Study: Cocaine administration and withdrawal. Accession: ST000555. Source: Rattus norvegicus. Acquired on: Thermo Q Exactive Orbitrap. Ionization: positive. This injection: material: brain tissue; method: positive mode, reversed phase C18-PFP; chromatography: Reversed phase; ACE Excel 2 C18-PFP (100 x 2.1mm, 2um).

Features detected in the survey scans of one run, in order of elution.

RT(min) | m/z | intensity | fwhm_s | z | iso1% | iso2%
5.05 | 311.3 | 5.0e5 | 3 | 1 | 20 | -
5.05 | 288.4 | 2.7e5 | 2 | - | - | -
5.05 | 145.1 | 1.6e5 | 4 | - | - | -
5.05 | 217.1 | 1.2e5 | 3 | - | - | -
5.09 | 540.2 | 2.7e5 | 2 | 1 | 31 | -
5.10 | 341.9 | 2.3e5 | 2 | 1 | 24 | -
5.10 | 283.2 | 1.5e5 | 2 | - | - | -
5.11 | 246.1 | 2.7e5 | 2 | 1 | 21 | -
5.11 | 277.9 | 2.5e5 | 2 | 1 | 21 | -
5.11 | 229.2 | 1.6e5 | 2 | 1 | 26 | -
5.14 | 324.4 | 1.3e6 | 2 | 1 | 22 | 5
5.14 | 323.5 | 2.5e5 | 2 | - | - | -
5.14 | 346.3 | 1.4e5 | 2 | - | - | -
5.15 | 196.8 | 1.2e5 | 18 | - | - | -
5.16 | 332.0 | 3.4e5 | 2 | 1 | 21 | -
5.16 | 337.2 | 1.9e5 | 2 | 1 | 20 | -
5.17 | 612.3 | 1.2e5 | 2 | 1 | 45 | 21
5.20 | 96.0 | 1.9e5 | 5 | - | - | -
5.20 | 164.9 | 1.4e5 | 18 | - | - | -
5.23 | 378.2 | 1.2e7 | 3 | 1 | 19 | 3
5.23 | 361.1 | 2.9e6 | 3 | 1 | 19 | 3
5.23 | 383.3 | 1.3e6 | 3 | 1 | 24 | 4
5.23 | 313.0 | 1.3e5 | 3 | - | - | -
5.24 | 329.9 | 2.7e5 | 3 | 1 | 27 | -
5.24 | 279.1 | 2.6e5 | 3 | 1 | 25 | -
5.24 | 335.2 | 1.3e5 | 3 | - | - | -
5.25 | 334.1 | 1.5e5 | 2 | - | - | -
5.25 | 272.0 | 1.3e5 | 2 | - | - | -
5.28 | 87.1 | 5.0e5 | 20 | - | - | -
5.31 | 290.1 | 1.7e5 | 3 | 1 | 24 | 15
5.31 | 206.2 | 1.3e5 | 2 | 1 | 24 | -
5.35 | 535.5 | 1.2e5 | 3 | - | - | -
5.36 | 450.2 | 1.5e7 | 2 | 1 | 24 | 5
5.36 | 433.1 | 4.1e6 | 2 | 1 | 25 | 5
5.36 | 455.4 | 3.1e6 | 2 | 1 | 27 | 5
5.36 | 492.1 | 1.8e5 | 3 | - | - | -
5.36 | 522.1 | 1.6e5 | 2 | 1 | 40 | -
5.39 | 494.3 | 1.2e5 | 4 | 1 | 34 | -
5.42 | 186.2 | 1.3e5 | 4 | - | - | -
5.44 | 520.5 | 1.2e5 | 2 | - | - | -
